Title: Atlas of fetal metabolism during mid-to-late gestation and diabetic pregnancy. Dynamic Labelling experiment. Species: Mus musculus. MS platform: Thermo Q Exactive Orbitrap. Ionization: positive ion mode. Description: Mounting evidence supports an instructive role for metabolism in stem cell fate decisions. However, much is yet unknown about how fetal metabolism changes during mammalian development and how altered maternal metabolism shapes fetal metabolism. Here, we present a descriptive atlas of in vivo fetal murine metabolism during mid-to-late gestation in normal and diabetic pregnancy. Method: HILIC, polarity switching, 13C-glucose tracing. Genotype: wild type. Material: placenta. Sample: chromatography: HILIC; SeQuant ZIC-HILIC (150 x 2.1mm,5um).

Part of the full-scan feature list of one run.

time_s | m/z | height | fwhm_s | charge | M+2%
868 | 242.8780 | 2.9e3 | 24 | - | -
872 | 244.9321 | 1.6e4 | 161 | - | -
872 | 73.0847 | 9.5e3 | 166 | - | -
872 | 196.9668 | 8.6e3 | 115 | - | -
872 | 278.9147 | 4.5e3 | 34 | - | -
872 | 265.9178 | 4.4e3 | 48 | - | -
872 | 426.8394 | 4.1e3 | 41 | - | -
872 | 144.1382 | 4.1e3 | 51 | - | -
872 | 182.1174 | 3.5e3 | 51 | - | -
872 | 214.1795 | 3.2e3 | 24 | - | -
875 | 89.1078 | 6.7e4 | 95 | 1 | -
875 | 164.9299 | 3.6e4 | 148 | - | -
875 | 296.9253 | 3.0e4 | 78 | - | -
875 | 422.8644 | 1.0e4 | 68 | - | -
875 | 378.8738 | 9.0e3 | 48 | - | -
875 | 360.8633 | 8.0e3 | 68 | - | -
875 | 112.0759 | 7.5e3 | 157 | - | -
875 | 219.9826 | 7.4e3 | 122 | - | -
875 | 460.8221 | 6.5e3 | 41 | - | -
875 | 240.9179 | 5.6e3 | 85 | - | -
875 | 264.8887 | 4.5e3 | 51 | - | -
875 | 115.1231 | 4.3e3 | 48 | - | -
875 | 288.1435 | 3.2e3 | 48 | - | -
879 | 158.1650 | 7.8e4 | 51 | - | -
879 | 252.0247 | 2.2e4 | 75 | - | -
879 | 266.9140 | 1.5e4 | 61 | - | -
879 | 317.9964 | 1.1e4 | 68 | - | -
879 | 362.8969 | 8.8e3 | 61 | - | -
879 | 366.8708 | 7.5e3 | 61 | - | -
879 | 444.8466 | 7.1e3 | 48 | - | -
879 | 422.8378 | 5.9e3 | 31 | - | -
879 | 566.7859 | 2.5e3 | 18 | - | -
882 | 113.1156 | 1.1e5 | 234 | - | -
882 | 218.9485 | 2.0e4 | 64 | - | -
882 | 202.9335 | 1.1e4 | 54 | - | -
882 | 300.8967 | 1.0e4 | 41 | - | -
882 | 400.8558 | 9.4e3 | 38 | - | -
882 | 466.8281 | 5.0e3 | 24 | - | -
882 | 472.8348 | 4.8e3 | 48 | - | -
882 | 234.1333 | 4.4e3 | 64 | - | -
